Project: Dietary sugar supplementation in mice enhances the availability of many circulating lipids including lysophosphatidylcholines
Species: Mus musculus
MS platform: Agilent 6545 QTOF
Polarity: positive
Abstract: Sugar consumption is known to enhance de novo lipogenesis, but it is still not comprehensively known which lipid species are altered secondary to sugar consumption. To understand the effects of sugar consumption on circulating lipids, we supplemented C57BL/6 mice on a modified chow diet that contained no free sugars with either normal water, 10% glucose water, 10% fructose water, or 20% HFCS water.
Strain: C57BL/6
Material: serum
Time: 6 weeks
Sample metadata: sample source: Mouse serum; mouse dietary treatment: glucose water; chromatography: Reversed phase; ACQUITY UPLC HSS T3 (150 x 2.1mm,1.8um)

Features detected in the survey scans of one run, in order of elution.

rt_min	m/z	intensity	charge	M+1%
4.65	293.1	4.6e2	-	-
4.65	679.5	7.2e2	-	-
4.65	579.3	4.0e2	-	-
4.65	390.9	3.0e2	-	-
4.66	562.3	1.2e3	1	36
4.67	600.5	1.5e3	-	-
4.67	748.8	1.1e3	-	-
4.67	369.1	1.0e3	-	-
4.67	656.3	4.6e2	-	-
4.68	1166.7	4.1e2	-	-
4.68	672.4	3.5e2	-	-
4.68	456.2	3.2e2	-	-
4.70	655.3	1.2e3	-	-
4.70	370.2	8.1e2	-	-
4.70	383.2	5.6e2	-	-
4.70	508.3	5.2e2	-	-
4.70	533.3	1.3e3	-	-
4.70	764.8	2.9e2	-	-
4.71	570.4	1.1e3	1	41
4.71	551.3	4.0e2	-	-
4.71	401.3	3.6e2	-	-
4.74	634.5	1.6e3	1	44
4.75	302.3	3.8e2	-	-
4.75	936.6	3.2e2	-	-
4.76	556.4	1.8e3	-	-
4.76	400.3	9.0e2	-	-
4.76	1078.8	3.3e2	-	-
4.78	279.3	8.9e2	-	-
4.78	704.9	3.6e2	-	-
4.78	1496.6	3.4e2	-	-
4.79	214.9	3.5e2	-	-
4.79	1518.6	3.1e2	-	-
4.79	528.4	3.1e2	-	-
4.79	557.4	7.0e2	-	-
4.79	1342.7	3.6e2	-	-
4.79	1040.6	3.3e2	-	-
4.80	454.3	6.1e2	-	-
4.80	513.4	5.4e2	-	-
4.80	1166.7	2.8e2	-	-
4.81	283.3	8.1e2	-	-
4.81	990.7	2.8e2	-	-
4.81	313.3	2.7e2	-	-
4.82	412.9	3.7e2	-	-
4.83	748.8	1.0e3	-	-
4.83	513.4	6.0e2	-	-
4.85	499.3	3.8e2	-	-
4.85	996.6	3.6e2	-	-
4.88	596.4	2.6e2	-	-
4.89	546.4	1.6e3	-	-
4.89	214.9	3.6e2	-	-
4.92	519.3	9.5e2	-	-
4.93	547.4	7.0e2	-	-
4.93	716.3	4.0e2	-	-
4.94	952.6	4.9e2	1	75
4.94	544.3	4.3e2	-	-
4.94	478.3	7.2e2	-	-
4.94	695.3	5.8e2	-	-
4.94	1068.2	2.9e2	-	-
4.95	892.2	4.0e2	-	-
4.96	892.5	3.8e2	-	-
4.96	528.4	3.3e2	-	-
4.97	694.3	1.4e3	-	-
4.99	469.4	5.8e2	-	-
4.99	572.4	3.4e2	-	-
5.00	502.4	1.3e3	1	38
5.01	716.4	4.2e2	-	-
5.02	434.8	2.8e2	-	-
5.04	321.2	4.0e2	-	-
5.04	588.8	3.3e2	-	-
5.04	990.7	3.3e2	-	-
5.05	902.8	3.8e2	-	-
5.06	908.6	4.7e2	1	69
5.06	390.9	3.5e2	-	-
5.06	363.3	3.4e2	-	-
5.07	281.3	4.7e2	-	-
5.07	814.8	3.3e2	-	-
5.08	425.4	4.3e2	-	-
5.08	565.4	3.6e2	-	-
5.08	1342.7	2.8e2	-	-
5.09	284.3	5.4e2	-	-
5.10	864.5	4.8e2	-	-
5.10	501.4	2.9e2	-	-
5.11	748.8	1.1e3	-	-
5.11	380.3	6.3e2	-	-
5.11	286.3	3.8e2	-	-
5.13	458.3	7.6e2	-	-
5.13	580.4	6.9e2	-	-
5.13	239.1	3.9e2	-	-
5.13	424.4	1.3e3	-	-
5.13	484.4	4.8e2	-	-
5.14	638.8	4.8e2	-	-
5.14	520.3	3.2e2	-	-
5.15	688.5	3.8e2	-	-
5.16	746.6	3.2e2	-	-
5.16	865.5	2.9e2	-	-
5.17	528.4	3.7e2	-	-
5.20	820.5	4.7e2	-	-
5.21	313.3	5.1e2	-	-
5.21	476.3	4.8e2	-	-
5.21	502.4	3.7e2	-	-
